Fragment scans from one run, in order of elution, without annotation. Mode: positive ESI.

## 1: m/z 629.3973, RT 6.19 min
629.400:100
626.909:14
133.083:7
117.094:6
177.110:6
538.815:4
618.912:4
256.164:4
627.424:4
317.134:4
393.164:4
611.886:4
185.045:3
287.194:3

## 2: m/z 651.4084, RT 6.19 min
651.411:100
649.448:23
648.936:20
177.114:13
133.083:12
89.060:8
243.172:5
373.936:4
640.941:4
111.114:4
301.216:4
315.298:4
323.261:4
130.046:4

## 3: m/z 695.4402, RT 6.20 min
695.439:100
693.478:23
692.967:11
177.113:9
692.443:6
684.798:4
389.279:4
610.184:4
692.914:4
672.947:4
571.846:4
637.885:4
131.065:4
385.210:4

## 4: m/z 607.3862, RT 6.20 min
607.385:100
605.426:12
604.898:11
221.137:6
605.381:4
89.055:3
177.116:3
604.385:3
596.892:3
85.098:3
265.164:3
243.158:3
534.377:3
133.081:2

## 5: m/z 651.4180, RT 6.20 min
651.412:100
649.445:13
177.112:10
133.087:10
648.925:8
184.073:6
221.143:5
87.042:4
290.241:3
252.066:3
441.300:3
634.096:3
648.982:3
102.064:3

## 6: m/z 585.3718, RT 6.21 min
585.372:100
582.366:7
582.895:6
89.060:5
177.115:5
558.017:5
102.066:5
133.088:4
384.824:3
199.133:3
542.848:3
221.137:3
271.262:3
533.985:3

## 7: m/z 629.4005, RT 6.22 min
629.398:100
133.086:10
626.907:9
177.110:7
89.058:6
627.422:6
265.167:4
199.127:4
210.116:4
221.137:3
626.391:3
117.089:3
367.269:2
155.097:2

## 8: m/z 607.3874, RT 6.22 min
607.384:100
605.416:17
604.882:12
604.367:7
133.083:6
85.099:4
221.141:4
199.124:3
596.901:3
441.242:3
471.759:3
327.195:3
177.127:3
89.058:2

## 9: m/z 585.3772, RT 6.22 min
585.371:100
582.862:7
583.358:6
177.115:5
146.090:4
124.078:4
575.243:4
199.127:4
497.336:3
582.365:3
469.245:3
222.867:3
583.427:3
299.173:3

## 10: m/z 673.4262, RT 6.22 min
673.422:100
671.446:16
177.116:13
670.945:12
670.421:11
622.026:8
289.182:7
221.138:6
87.043:5
133.088:5
321.892:4
154.987:4
174.062:4
541.654:4

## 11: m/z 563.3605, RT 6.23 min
563.358:100
561.403:8
133.082:6
560.347:6
89.057:5
221.141:4
560.888:4
177.115:3
221.075:3
421.231:2
560.857:2
472.418:2
166.089:2
226.911:2

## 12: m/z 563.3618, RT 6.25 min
563.357:100
561.393:9
177.112:7
89.059:5
560.857:5
560.358:5
133.086:4
85.099:3
552.370:3
155.099:2
552.867:2
265.166:2
367.217:2
497.316:2

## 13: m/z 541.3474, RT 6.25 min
541.349:100
133.087:8
102.068:5
538.338:4
530.859:3
177.116:3
155.101:3
89.054:2
268.228:2
539.363:2
333.190:2
80.054:2
431.513:2
483.232:2

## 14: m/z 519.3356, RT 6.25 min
519.334:100
133.086:8
89.060:7
516.819:6
155.104:5
517.323:5
516.328:5
85.100:4
199.125:4
516.655:4
517.362:4
365.322:3
134.088:3
177.114:3

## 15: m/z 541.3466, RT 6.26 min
541.344:100
133.088:9
221.140:7
199.121:6
177.112:5
155.105:5
530.837:5
89.058:4
539.360:4
173.077:3
113.132:3
538.333:3
530.359:3
441.273:3

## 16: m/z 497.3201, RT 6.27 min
497.318:100
494.320:11
133.088:11
184.073:10
177.115:7
188.106:6
289.163:5
494.805:4
89.057:4
343.335:4
113.135:4
193.112:4
484.901:4
100.126:4

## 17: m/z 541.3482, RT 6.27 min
541.346:100
133.087:8
538.848:5
539.368:5
89.060:4
177.115:4
85.100:4
538.338:3
530.876:3
221.138:3
155.102:3
168.109:3
254.148:2
99.117:2

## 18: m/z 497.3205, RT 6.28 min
497.318:100
184.074:15
177.112:11
89.059:11
494.312:9
282.278:7
494.814:6
133.087:6
495.320:5
199.128:5
343.334:4
124.088:4
339.157:3
464.552:3

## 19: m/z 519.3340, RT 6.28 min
519.333:100
133.087:16
516.320:9
517.365:7
516.835:6
365.324:5
417.230:4
177.116:3
221.140:3
199.125:3
508.335:3
441.271:3
517.189:3
89.060:2

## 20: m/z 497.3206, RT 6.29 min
497.322:100
133.085:16
494.319:10
89.060:8
177.110:7
199.122:6
184.072:5
243.149:3
486.830:3
104.112:3
494.823:3
221.145:3
231.147:3
495.340:3

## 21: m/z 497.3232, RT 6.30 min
497.319:100
133.087:11
494.316:7
494.810:6
177.111:6
184.072:6
89.060:5
221.142:4
155.104:3
486.334:3
495.320:3
199.129:2
243.158:2
146.093:2

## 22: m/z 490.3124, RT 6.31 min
490.314:100
487.361:25
488.361:13
232.135:7
487.317:7
188.104:6
177.113:6
124.078:6
89.062:5
265.167:4
125.099:3
413.318:3
486.825:3
262.133:3

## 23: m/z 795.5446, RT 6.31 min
795.540:100
791.624:4
791.487:3
731.895:3
339.232:2
225.165:2
409.211:2
675.284:2
338.040:2
605.497:2
792.287:2
793.513:2
753.462:2
133.084:2

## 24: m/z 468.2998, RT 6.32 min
468.296:100
465.791:11
465.298:9
89.059:7
133.087:6
221.141:4
283.175:4
177.111:4
466.287:4
465.405:3
113.135:2
141.165:2
232.127:2
135.104:2

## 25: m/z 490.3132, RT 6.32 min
490.312:100
487.361:36
487.310:15
488.361:15
89.059:11
155.101:6
177.112:5
188.111:4
277.092:4
221.145:4
295.692:4
381.196:4
257.154:4
89.079:4

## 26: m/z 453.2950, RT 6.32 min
453.292:100
133.086:13
89.058:10
85.102:8
450.791:4
251.078:4
177.110:4
450.290:3
301.216:3
207.097:3
102.067:2
146.103:2
174.069:2
283.180:2

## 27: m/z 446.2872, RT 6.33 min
446.285:100
443.333:14
444.337:12
443.785:6
443.278:6
166.088:5
124.081:5
89.057:5
133.085:4
444.281:4
232.130:3
177.119:3
396.679:3
221.136:3

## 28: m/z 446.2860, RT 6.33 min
446.285:100
443.334:9
444.341:6
144.079:5
443.778:5
133.084:5
89.060:4
443.282:3
155.103:2
232.129:2
166.096:2
80.055:2
254.138:2
177.115:2

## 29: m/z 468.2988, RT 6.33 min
468.299:100
89.059:16
465.294:12
133.085:10
177.109:10
166.089:6
161.065:5
102.066:4
431.781:4
372.978:4
465.800:4
144.069:3
199.130:3
379.351:3

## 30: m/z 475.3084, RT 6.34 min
475.306:100
473.346:25
89.059:9
472.297:7
472.805:7
373.216:6
464.316:6
133.083:6
177.114:5
199.124:4
207.057:4
451.295:3
454.271:3
135.042:3

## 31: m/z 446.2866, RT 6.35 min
446.286:100
443.338:23
444.342:13
89.060:9
443.279:7
177.110:5
351.196:4
166.093:4
221.140:4
443.782:4
80.056:4
168.104:3
188.105:3
377.213:3

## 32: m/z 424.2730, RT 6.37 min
424.274:100
133.083:10
177.117:8
89.059:8
207.056:7
421.261:6
422.268:6
166.092:5
209.062:4
213.034:4
188.104:4
199.130:4
353.210:4
422.361:4

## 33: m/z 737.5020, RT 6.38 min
737.503:100
737.344:1

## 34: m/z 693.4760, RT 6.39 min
693.477:100

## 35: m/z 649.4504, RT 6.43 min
649.450:100

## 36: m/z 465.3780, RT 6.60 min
283.174:100
133.087:80
465.382:67
89.059:64
177.116:35
239.150:16
85.100:14
271.265:12
221.139:12
183.209:11
141.166:11
178.111:9
301.220:9
195.122:8

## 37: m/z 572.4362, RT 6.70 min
388.285:100
572.434:68
388.788:64
570.458:26
389.289:16
133.086:11
397.790:9
390.299:9
89.059:8
553.425:8
407.260:7
408.258:6
408.797:6
221.138:5

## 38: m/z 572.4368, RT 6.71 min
388.285:100
388.786:55
572.439:54
570.455:30
553.425:14
389.292:13
133.088:9
425.268:8
570.366:6
409.298:6
407.257:6
338.235:5
89.058:5
389.789:4

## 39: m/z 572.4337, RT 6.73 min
388.289:100
572.437:43
388.787:36
570.459:33
389.289:20
570.872:13
570.381:11
391.293:11
371.225:10
397.283:9
133.085:8
222.142:8
389.784:8
408.806:8

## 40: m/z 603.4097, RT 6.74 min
603.410:100
391.289:16
601.402:10
221.137:9
121.103:8
388.781:8
329.217:7
155.012:7
294.171:6
244.167:6
491.059:6
214.074:5
286.711:5
418.881:5

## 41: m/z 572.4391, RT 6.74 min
388.288:100
572.437:70
388.794:55
570.459:51
570.370:38
389.288:26
570.871:25
553.423:20
389.213:15
113.069:15
397.801:15
425.272:13
133.085:13
387.300:12

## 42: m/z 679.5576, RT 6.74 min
391.293:100
392.299:48
677.478:32
407.261:17
184.071:16
393.289:11
491.808:7
201.034:7
575.970:7
604.364:7
676.462:7
451.332:6
232.920:5
491.852:5

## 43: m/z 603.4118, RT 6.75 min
603.409:100
601.414:8
478.965:8
217.202:7
361.252:7
391.293:7
417.322:7
227.123:6
277.098:6
341.305:6
379.282:6
517.205:6
537.245:6
170.114:6

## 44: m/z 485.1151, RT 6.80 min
485.112:100
482.824:35
482.335:23
465.379:18
89.057:10
237.115:9
224.053:8
227.036:8
395.313:8
482.281:8
199.041:8
251.047:8
471.325:8
283.034:8

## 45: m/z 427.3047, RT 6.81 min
427.305:100
89.067:7
247.052:5
209.127:5
376.197:4
225.112:4
324.333:4
399.392:4
184.070:4
222.139:4
143.045:3
424.746:3
275.164:3
290.921:3

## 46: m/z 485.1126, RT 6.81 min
485.116:100
482.321:45
225.063:15
466.381:15
133.103:11
465.380:11
467.330:11
337.218:10
482.798:9
360.171:8
436.266:8
395.203:8
360.135:8
393.216:8

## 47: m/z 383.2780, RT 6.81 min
383.280:100
177.136:11
259.087:10
205.195:8
164.144:7
113.062:7
129.105:7
354.824:6
163.151:6
180.164:6
265.116:6
282.914:6
163.034:5
253.212:5

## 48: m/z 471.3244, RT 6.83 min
307.107:100
285.099:47
220.853:38
469.321:38
209.188:36
456.294:32
395.211:31
367.095:29
177.108:28
351.261:28
469.355:27
217.996:26
439.092:26
451.324:26

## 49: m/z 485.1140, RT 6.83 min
485.117:100
482.813:46
482.314:34
223.091:25
482.408:24
418.275:21
239.161:20
225.980:19
353.032:19
422.193:18
465.370:18
101.072:17
125.061:17
483.308:17

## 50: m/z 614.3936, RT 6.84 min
614.393:100
603.893:15
354.154:13
199.122:12
212.917:12
248.064:12
592.974:12
227.236:11
309.224:11
532.363:11
537.428:11
410.216:11
585.500:10
85.102:10

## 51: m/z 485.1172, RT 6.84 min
482.319:100
485.118:84
482.364:66
482.809:57
483.368:41
104.101:37
175.096:35
380.653:35
483.333:35
483.293:31
299.085:30
262.984:26
210.139:25
483.230:25

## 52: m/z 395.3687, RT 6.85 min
395.370:100
119.071:17
145.100:15
131.082:11
134.105:11
141.070:10
377.320:10
233.234:9
301.284:9
350.753:9
147.115:9
107.087:9
291.103:8
241.210:8

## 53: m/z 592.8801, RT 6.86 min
592.881:100
589.430:34
590.427:30
575.402:15
589.898:15
300.212:15
168.070:13
221.141:13
309.020:13
111.072:11
434.225:11
86.092:10
341.249:10
270.325:10

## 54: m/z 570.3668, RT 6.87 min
570.367:100
567.321:11
178.062:7
402.211:7
552.196:7
265.129:6
327.176:6
515.015:6
567.363:6
89.057:6
286.276:6
232.140:5
507.985:5
240.113:5

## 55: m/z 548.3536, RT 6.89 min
548.353:100
545.404:33
545.366:12
177.113:11
546.358:11
133.084:9
307.219:7
232.126:5
266.171:5
350.025:5
367.695:5
391.336:5
515.250:5
244.129:5

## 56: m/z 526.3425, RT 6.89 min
526.343:100
279.135:7
199.133:5
85.100:5
511.001:4
183.134:4
142.940:4
345.005:4
97.102:4
369.239:4
523.320:3
133.074:3
306.945:3
406.914:3

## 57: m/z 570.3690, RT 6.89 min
570.366:100
133.089:11
568.474:10
155.095:10
515.831:10
560.613:9
295.141:8
298.151:8
409.299:8
567.273:8
547.082:8
567.864:8
283.152:7
483.365:7

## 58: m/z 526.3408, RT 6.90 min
526.342:100
276.160:6
371.357:6
372.365:5
523.335:5
111.070:4
445.360:4
289.069:4
330.240:4
114.076:4
258.124:4
311.319:4
517.493:4
123.037:4

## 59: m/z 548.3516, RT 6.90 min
548.351:100
545.401:23
545.358:20
545.874:11
546.397:9
546.367:8
450.774:8
546.432:7
333.189:6
427.297:6
438.284:6
200.149:6
393.351:6
363.110:5

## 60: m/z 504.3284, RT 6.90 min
504.328:100
501.373:40
188.108:22
502.338:10
132.014:7
155.094:7
501.825:7
177.102:7
89.056:5
184.066:5
161.014:5
282.231:5
405.663:5
501.314:5

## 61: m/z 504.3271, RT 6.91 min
504.326:100
177.113:5
425.250:5
166.101:4
133.083:4
231.068:4
162.966:3
501.376:3
88.995:3
401.241:3
502.372:3
501.334:3
493.354:3
497.437:3

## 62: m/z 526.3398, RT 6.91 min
526.340:100
133.085:8
113.126:8
523.841:7
310.322:6
496.328:6
270.340:6
288.150:6
390.026:6
107.068:5
104.106:5
296.692:5
197.118:5
428.243:5

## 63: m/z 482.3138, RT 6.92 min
482.316:100
89.057:12
133.089:9
276.164:7
479.802:4
221.149:4
228.935:4
471.821:3
130.107:3
384.237:3
459.374:3
480.366:3
135.990:3
351.710:3

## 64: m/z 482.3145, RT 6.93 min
482.314:100
479.801:5
177.114:4
89.067:4
133.085:3
479.301:3
124.078:3
144.073:2
443.891:2
479.839:2
471.324:2
247.084:2
480.311:2
199.131:2

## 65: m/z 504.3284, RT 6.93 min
504.328:100
501.371:17
501.341:17
199.127:12
502.367:8
177.119:8
221.140:6
210.122:5
306.664:5
217.111:5
502.284:5
166.090:4
184.075:4
483.323:4

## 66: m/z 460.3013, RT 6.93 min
460.306:100
133.087:9
457.792:7
85.101:7
89.057:7
329.699:6
457.324:5
80.051:5
222.140:5
168.107:5
194.874:5
457.368:5
457.524:5
142.089:4

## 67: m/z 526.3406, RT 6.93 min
526.339:100
504.211:8
133.091:7
144.078:7
89.063:7
276.152:6
285.128:6
515.841:6
181.119:6
329.287:6
215.075:6
264.200:6
118.071:5
509.313:5

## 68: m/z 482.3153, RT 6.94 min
482.313:100
89.058:9
166.091:6
479.815:4
460.800:4
425.348:3
451.983:2
303.118:2
221.147:2
138.984:2
198.226:2
208.140:2
216.069:2
198.085:2

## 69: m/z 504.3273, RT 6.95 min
504.326:100
501.328:25
89.061:17
133.086:16
502.347:10
479.809:8
501.819:8
303.115:8
493.336:8
501.435:8
367.129:8
395.233:7
469.340:7
155.095:7

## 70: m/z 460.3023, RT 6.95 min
460.302:100
133.089:4
89.058:3
457.357:2
199.122:2
449.324:2
457.293:2
200.139:1
427.306:1
450.309:1
457.784:1
235.171:1
286.274:1
124.080:1

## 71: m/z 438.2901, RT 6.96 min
438.286:100
133.085:11
177.110:6
155.105:5
232.130:4
262.031:3
417.187:3
243.159:3
435.805:3
159.115:3
166.089:3
396.296:2
435.286:2
199.104:2

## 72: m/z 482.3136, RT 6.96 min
482.316:100
85.101:5
308.221:5
466.319:5
471.325:4
202.148:4
166.090:4
480.292:4
373.219:3
87.043:3
303.203:3
232.122:3
89.057:3
479.376:3

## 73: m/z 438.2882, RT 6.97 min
438.287:100
436.360:6
210.119:6
177.113:5
85.099:5
191.184:4
189.163:4
258.230:4
435.780:4
153.070:3
435.259:3
83.084:3
139.148:3
141.162:3

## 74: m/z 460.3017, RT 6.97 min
460.302:100
155.099:6
457.792:4
458.343:4
144.079:4
421.176:4
89.059:3
457.348:3
133.084:3
146.089:3
183.118:3
210.989:3
457.328:3
199.126:2

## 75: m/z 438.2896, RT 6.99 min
438.288:100
133.089:11
435.781:7
435.287:5
436.365:5
231.173:5
199.129:4
166.092:4
80.054:4
193.197:4
317.159:4
337.184:4
87.040:3
177.120:3

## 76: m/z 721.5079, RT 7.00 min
721.509:100
184.073:1
391.303:1
719.436:1
678.515:1

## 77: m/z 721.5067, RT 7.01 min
721.507:100

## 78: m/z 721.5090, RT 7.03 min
721.508:100
184.072:1
391.291:1
718.557:1
717.563:1

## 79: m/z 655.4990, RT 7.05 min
655.497:100
89.058:61
133.087:54
177.115:43
285.287:37
184.075:27
329.306:27
459.280:16
221.136:15
653.428:12
161.125:12
612.473:11
353.250:10
265.170:10

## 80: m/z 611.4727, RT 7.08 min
611.478:100
89.060:74
133.085:46
177.114:35
184.075:32
285.279:30
329.308:25
241.247:24
178.119:17
415.256:15
127.149:15
309.193:13
371.225:13
608.407:13

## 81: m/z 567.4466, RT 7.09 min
89.061:100
133.085:100
371.227:75
177.115:60
285.280:50
141.167:31
87.044:29
221.141:29
286.278:28
327.199:22
241.257:21
329.305:19
197.225:19
97.102:18

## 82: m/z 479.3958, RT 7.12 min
479.397:100
89.059:74
283.177:59
133.085:43
177.111:39
285.279:23
197.225:16
195.125:15
125.136:14
241.254:12
418.338:11
284.177:9
207.066:8
239.153:8

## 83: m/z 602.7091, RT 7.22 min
602.704:100
89.060:23
155.097:10
343.183:10
599.456:10
275.056:10
177.114:9
562.272:8
166.094:8
391.216:8
188.105:8
307.154:8
291.004:8
249.129:7

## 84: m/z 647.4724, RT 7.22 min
647.469:100
644.003:26
645.013:19
184.071:11
644.473:10
640.391:8
154.088:8
193.160:8
602.724:8
413.280:7
433.214:7
556.761:6
645.075:6
182.112:6

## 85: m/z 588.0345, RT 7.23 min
588.032:100
586.040:24
89.061:16
131.069:12
232.138:12
254.139:11
585.862:11
133.086:10
146.097:10
233.178:10
175.131:8
188.109:8
314.315:8
472.786:8

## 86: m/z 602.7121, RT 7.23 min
602.708:100
601.057:20
265.806:11
340.900:10
213.125:9
133.082:9
537.321:9
213.791:8
286.688:8
383.931:8
500.302:8
287.835:8
395.033:8
125.141:8

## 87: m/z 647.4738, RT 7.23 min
647.471:100
644.013:50
645.037:26
602.710:13
351.110:12
588.033:12
645.452:12
643.966:12
159.118:10
472.033:10
184.071:9
125.108:9
322.807:9
588.716:9

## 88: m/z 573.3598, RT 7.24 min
573.356:100
166.090:10
571.704:7
538.296:7
276.161:6
514.004:5
101.095:5
294.970:5
332.133:5
571.309:5
210.110:5
322.741:5
144.076:4
395.298:4

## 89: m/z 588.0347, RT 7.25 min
588.032:100
279.819:13
89.059:11
491.273:10
166.089:10
586.389:9
340.250:9
558.010:9
177.115:7
446.339:7
573.351:7
489.826:7
584.886:7
586.356:7

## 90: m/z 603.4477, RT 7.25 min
603.448:100
177.115:9
601.433:8
300.210:8
244.164:7
502.280:6
235.797:6
186.124:5
219.125:5
134.971:5
383.238:5
96.048:4
237.211:4
552.149:4

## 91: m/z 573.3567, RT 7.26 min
573.358:100
177.114:8
133.089:7
89.061:6
559.695:6
254.153:4
232.126:4
556.998:4
138.927:4
556.118:4
235.797:4
283.180:4
512.320:4
168.108:3
